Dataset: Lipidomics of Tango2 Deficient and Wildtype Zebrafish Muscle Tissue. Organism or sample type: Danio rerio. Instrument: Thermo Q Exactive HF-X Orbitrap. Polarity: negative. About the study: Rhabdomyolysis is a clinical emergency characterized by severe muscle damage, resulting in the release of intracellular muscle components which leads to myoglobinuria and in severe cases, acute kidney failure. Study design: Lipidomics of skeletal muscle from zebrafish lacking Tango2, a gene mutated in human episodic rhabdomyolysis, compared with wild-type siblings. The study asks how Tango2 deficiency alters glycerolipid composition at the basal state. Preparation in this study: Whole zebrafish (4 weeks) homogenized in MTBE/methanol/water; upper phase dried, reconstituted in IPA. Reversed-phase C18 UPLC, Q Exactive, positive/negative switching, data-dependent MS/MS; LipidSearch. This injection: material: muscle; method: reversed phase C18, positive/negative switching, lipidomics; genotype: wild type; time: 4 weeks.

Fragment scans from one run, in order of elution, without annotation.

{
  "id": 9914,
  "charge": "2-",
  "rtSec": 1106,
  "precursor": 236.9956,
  "mzs": [60.6076, 64.0309, 67.7314, 111.0086, 123.8800, 162.8307, 162.8932, 167.9999, 170.9869, 186.9990, 188.9972, 197.0039, 216.9895, 217.0085, 218.5109, 236.9976, 239.0541, 247.5143],
  "intensities": [8.9, 6.1, 4.9, 5.3, 5.2, 5.3, 5.9, 6.4, 5.9, 7.7, 6.3, 6.7, 50.3, 6.6, 28.1, 100.0, 5.3, 5.4]
}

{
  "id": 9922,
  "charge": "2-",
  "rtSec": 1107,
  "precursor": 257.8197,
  "mzs": [60.9446, 219.8456, 221.8425, 257.8197],
  "intensities": [1.6, 46.9, 100.0, 2.8]
}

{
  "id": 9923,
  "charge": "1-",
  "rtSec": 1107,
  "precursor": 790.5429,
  "mzs": [60.9412, 60.9455, 60.9489, 66.0156, 215.0670, 255.2345, 327.2348, 543.3389],
  "intensities": [79.2, 51.7, 71.7, 54.2, 53.8, 100.0, 58.0, 72.7]
}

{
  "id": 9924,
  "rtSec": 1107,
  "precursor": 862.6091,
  "mzs": [862.0724, 863.0683, 1374.6072, 1974.3708, 2108.2471, 2675.9482, 3444.4534, 3595.1826, 5616.6528, 5619.5322],
  "intensities": [26.7, 100.0, 0.6, 0.6, 0.6, 0.6, 0.6, 0.9, 0.9, 0.7]
}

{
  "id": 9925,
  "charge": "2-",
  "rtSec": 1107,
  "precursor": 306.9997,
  "mzs": [60.5943, 130.9829, 164.9948, 165.1767, 214.9255, 218.9708, 218.9946, 240.9910, 266.9888, 286.9930, 306.9996],
  "intensities": [3.2, 2.5, 2.7, 2.2, 2.6, 4.4, 3.6, 2.2, 6.3, 25.5, 100.0]
}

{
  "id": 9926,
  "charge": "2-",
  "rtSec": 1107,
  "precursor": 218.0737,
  "mzs": [55.8201, 60.5927, 61.9873, 80.8405, 81.6131, 99.4520, 99.9250, 101.9518, 102.0723, 127.8695, 128.8781, 132.9910, 158.8928, 159.8595, 172.8669, 172.8824, 173.9948, 174.9888, 181.8976, 198.9809, 198.9990],
  "intensities": [1.6, 3.2, 4.7, 1.6, 1.5, 1.5, 1.7, 1.5, 1.6, 100.0, 8.1, 1.8, 2.5, 29.1, 3.8, 2.2, 1.6, 5.6, 9.6, 2.1, 2.3]
}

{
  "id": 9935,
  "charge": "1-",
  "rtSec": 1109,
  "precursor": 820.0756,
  "mzs": [81.1073, 153.1966, 202.0154, 219.0544, 219.0791, 349.8962, 368.9680, 436.5105, 454.7546, 494.1252, 537.0538, 820.0751],
  "intensities": [10.8, 13.5, 10.2, 19.1, 24.6, 11.2, 10.7, 11.1, 12.7, 13.4, 11.8, 100.0]
}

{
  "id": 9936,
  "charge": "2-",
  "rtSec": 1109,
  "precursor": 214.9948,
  "mzs": [52.1698, 59.3877, 60.5907, 61.9872, 78.9181, 122.8936, 125.8724, 126.8804, 128.9948, 153.1279, 157.8625, 159.0427, 166.9925, 170.8707, 171.1018, 182.8594, 186.8967, 194.9870, 195.0061, 197.1188, 214.9935, 219.0641],
  "intensities": [2.7, 2.2, 3.8, 3.2, 4.5, 4.0, 100.0, 5.4, 5.3, 4.1, 29.5, 3.4, 8.8, 5.0, 2.2, 35.1, 3.4, 18.4, 5.7, 4.3, 26.4, 10.5]
}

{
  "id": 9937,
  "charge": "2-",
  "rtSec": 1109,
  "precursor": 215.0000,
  "mzs": [60.9440, 75.1216, 78.9181, 97.0889, 116.9949, 122.8934, 125.6625, 125.8725, 126.8806, 128.9945, 142.4456, 147.6490, 153.1285, 157.8626, 159.0424, 166.9921, 170.8705, 182.8599, 186.8976, 194.9874, 195.0069, 197.1187],
  "intensities": [6.2, 2.7, 3.3, 2.6, 3.4, 5.4, 2.5, 100.0, 7.6, 3.0, 2.3, 2.4, 4.0, 32.2, 3.9, 8.5, 5.5, 31.5, 4.7, 15.8, 7.3, 3.4]
}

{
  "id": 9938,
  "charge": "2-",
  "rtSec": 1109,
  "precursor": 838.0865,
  "mzs": [60.0656, 60.9418, 78.9578, 171.7531, 216.8374, 220.4606, 248.8081, 410.2671, 431.8857, 599.5030, 701.7057, 796.0071, 796.1801, 838.0861],
  "intensities": [23.2, 55.6, 21.0, 23.6, 23.5, 18.9, 22.6, 23.1, 23.1, 21.4, 33.2, 24.2, 22.4, 100.0]
}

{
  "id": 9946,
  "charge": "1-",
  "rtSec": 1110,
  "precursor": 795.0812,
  "mzs": [60.9446, 67.0434, 78.8723, 175.8412, 378.9654, 702.3179, 795.0797],
  "intensities": [45.3, 17.1, 15.3, 15.1, 21.7, 22.4, 100.0]
}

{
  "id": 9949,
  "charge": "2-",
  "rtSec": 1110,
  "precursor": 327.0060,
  "mzs": [51.1449, 55.8865, 56.5962, 60.6926, 60.6956, 63.2901, 97.7273, 110.8439, 164.8666, 216.7329, 265.6063, 278.9794, 286.9933, 307.0000, 325.0121, 327.0053],
  "intensities": [1.5, 1.3, 1.3, 3.0, 1.4, 1.2, 1.4, 1.5, 1.8, 11.3, 1.4, 1.4, 9.4, 22.3, 1.8, 100.0]
}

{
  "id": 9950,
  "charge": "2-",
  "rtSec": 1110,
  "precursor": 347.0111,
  "mzs": [53.9016, 61.6131, 64.5518, 84.3361, 94.7004, 99.9239, 113.2090, 178.0814, 197.7960, 216.7198, 297.0105, 306.9977, 327.0060, 347.0117],
  "intensities": [2.0, 1.8, 2.2, 2.0, 2.2, 2.0, 2.1, 2.2, 2.0, 18.4, 2.1, 9.4, 28.3, 100.0]
}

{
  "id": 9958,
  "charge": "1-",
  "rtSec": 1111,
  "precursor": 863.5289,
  "mzs": [62.0653, 62.9031, 67.0412, 95.1007, 218.9387, 376.3319, 809.0805],
  "intensities": [21.9, 21.6, 19.1, 18.7, 100.0, 23.5, 26.4]
}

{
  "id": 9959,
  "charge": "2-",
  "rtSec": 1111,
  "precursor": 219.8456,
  "mzs": [60.9441, 129.8664, 143.8982, 159.8935, 160.8415, 166.8659, 184.8757, 201.8348, 201.8792, 202.8868, 215.8456, 219.8454],
  "intensities": [0.6, 2.2, 0.6, 1.2, 2.3, 0.6, 1.3, 2.5, 0.7, 1.7, 0.5, 100.0]
}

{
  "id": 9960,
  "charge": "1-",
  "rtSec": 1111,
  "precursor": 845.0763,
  "mzs": [60.9406, 60.9512, 242.8559, 301.7073, 391.1996, 702.3655, 845.0747],
  "intensities": [36.4, 46.8, 28.1, 77.3, 29.8, 32.4, 100.0]
}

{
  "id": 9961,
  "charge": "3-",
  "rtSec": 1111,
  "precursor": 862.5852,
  "mzs": [245.7633, 252.0832, 709.2870, 709.4193, 943.8353],
  "intensities": [32.8, 47.1, 100.0, 52.5, 40.4]
}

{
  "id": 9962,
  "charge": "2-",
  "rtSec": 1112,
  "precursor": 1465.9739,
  "mzs": [105.0442, 108.5084, 130.8322, 301.7126, 337.4995, 593.9464, 600.5226, 709.4932, 1331.1101],
  "intensities": [35.1, 30.8, 35.8, 62.7, 36.1, 35.1, 38.8, 100.0, 40.4]
}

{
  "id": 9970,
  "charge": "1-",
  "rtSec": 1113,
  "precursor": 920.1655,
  "mzs": [115.9552, 165.1499, 202.9586, 218.8764, 492.3287, 920.1620],
  "intensities": [15.5, 17.2, 15.3, 55.3, 21.0, 100.0]
}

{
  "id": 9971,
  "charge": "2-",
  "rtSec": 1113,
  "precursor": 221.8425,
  "mzs": [133.0443, 145.8985, 161.8933, 162.8383, 162.8935, 176.8371, 184.8760, 186.8729, 189.8906, 203.8323, 203.8755, 204.8840, 218.8788, 221.8425],
  "intensities": [0.6, 0.7, 1.0, 3.0, 0.5, 1.6, 0.7, 0.8, 0.7, 2.6, 0.7, 1.1, 1.0, 100.0]
}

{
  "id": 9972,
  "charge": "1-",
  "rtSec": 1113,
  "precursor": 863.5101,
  "mzs": [213.0144, 215.8891, 215.9147, 301.7036, 501.2768, 627.5690],
  "intensities": [15.8, 100.0, 16.8, 18.1, 10.7, 11.8]
}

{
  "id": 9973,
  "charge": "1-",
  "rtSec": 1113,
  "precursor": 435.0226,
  "mzs": [152.9954, 301.7047, 307.0019, 327.0064, 347.0117, 367.0189, 395.0126, 415.0150, 435.0233],
  "intensities": [2.1, 0.8, 0.6, 2.3, 2.6, 0.7, 0.5, 2.5, 100.0]
}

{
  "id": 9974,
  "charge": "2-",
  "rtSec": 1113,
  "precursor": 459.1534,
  "mzs": [56.6624, 60.7841, 75.3337, 94.0997, 105.3459, 151.1073, 184.0534, 203.9497, 215.7046, 215.7296, 245.0909, 459.1507, 479.7843],
  "intensities": [3.9, 12.9, 4.1, 3.9, 4.1, 4.3, 4.5, 4.2, 44.8, 7.7, 100.0, 24.9, 4.7]
}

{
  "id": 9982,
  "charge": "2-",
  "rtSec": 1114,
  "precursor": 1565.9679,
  "mzs": [114.0666, 129.3303, 132.4973, 146.8055, 218.9512, 218.9780, 301.6600, 365.8042, 457.3765, 775.2509, 1456.9602],
  "intensities": [37.5, 43.1, 44.3, 40.7, 100.0, 92.5, 39.7, 48.4, 49.5, 44.6, 56.1]
}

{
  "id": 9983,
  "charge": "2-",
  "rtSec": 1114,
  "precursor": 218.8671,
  "mzs": [60.8773, 61.9874, 127.8694, 129.8667, 142.8975, 154.9925, 158.8934, 159.8936, 160.8415, 170.9874, 172.8831, 174.9897, 175.0373, 178.9915, 184.8760, 190.9927, 198.9820, 198.9995, 201.8349, 202.8858, 215.1841, 215.2095],
  "intensities": [24.2, 41.3, 17.8, 26.2, 12.8, 9.7, 20.7, 13.1, 16.8, 18.1, 27.1, 58.5, 19.8, 15.4, 12.9, 12.0, 23.2, 30.4, 26.6, 13.6, 20.6, 100.0]
}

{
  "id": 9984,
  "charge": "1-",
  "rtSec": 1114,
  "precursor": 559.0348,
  "mzs": [148.8445, 218.1059, 218.1326, 536.6832, 559.0361],
  "intensities": [1.5, 4.9, 3.9, 1.3, 100.0]
}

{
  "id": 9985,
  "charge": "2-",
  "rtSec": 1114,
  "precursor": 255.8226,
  "mzs": [112.9842, 201.8345, 217.8504, 218.9690, 219.8454, 255.8222],
  "intensities": [1.7, 1.7, 2.1, 1.7, 100.0, 1.6]
}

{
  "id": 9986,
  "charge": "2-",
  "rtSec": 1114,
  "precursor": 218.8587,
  "mzs": [60.5928, 61.9874, 129.8661, 132.9902, 135.0241, 142.8974, 157.8841, 158.8920, 160.8412, 170.9873, 172.8829, 174.9895, 175.0373, 178.9922, 186.8882, 187.8886, 190.9919, 198.9820, 198.9995, 201.8344, 201.8803, 202.8864],
  "intensities": [27.4, 65.6, 50.6, 17.7, 18.6, 36.2, 17.7, 28.9, 38.3, 34.8, 40.2, 100.0, 39.9, 38.8, 19.5, 18.7, 19.5, 50.9, 40.4, 49.3, 26.5, 26.1]
}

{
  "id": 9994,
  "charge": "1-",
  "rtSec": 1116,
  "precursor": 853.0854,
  "mzs": [60.9431, 60.9466, 99.9004, 146.9644, 213.0149, 346.2074, 355.7519, 701.3480, 853.0869],
  "intensities": [20.2, 9.0, 8.4, 7.4, 26.9, 7.4, 7.9, 11.6, 100.0]
}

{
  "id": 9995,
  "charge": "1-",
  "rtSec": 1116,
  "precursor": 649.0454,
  "mzs": [56.9443, 60.9441, 66.0024, 151.9685, 206.0453, 213.0152, 347.0117, 367.0192, 387.0238, 435.0224, 521.0241, 580.0516, 589.0019, 629.0375, 649.0461],
  "intensities": [0.8, 2.2, 0.9, 0.8, 1.0, 1.7, 2.0, 1.8, 2.4, 16.2, 1.1, 2.1, 1.0, 2.3, 100.0]
}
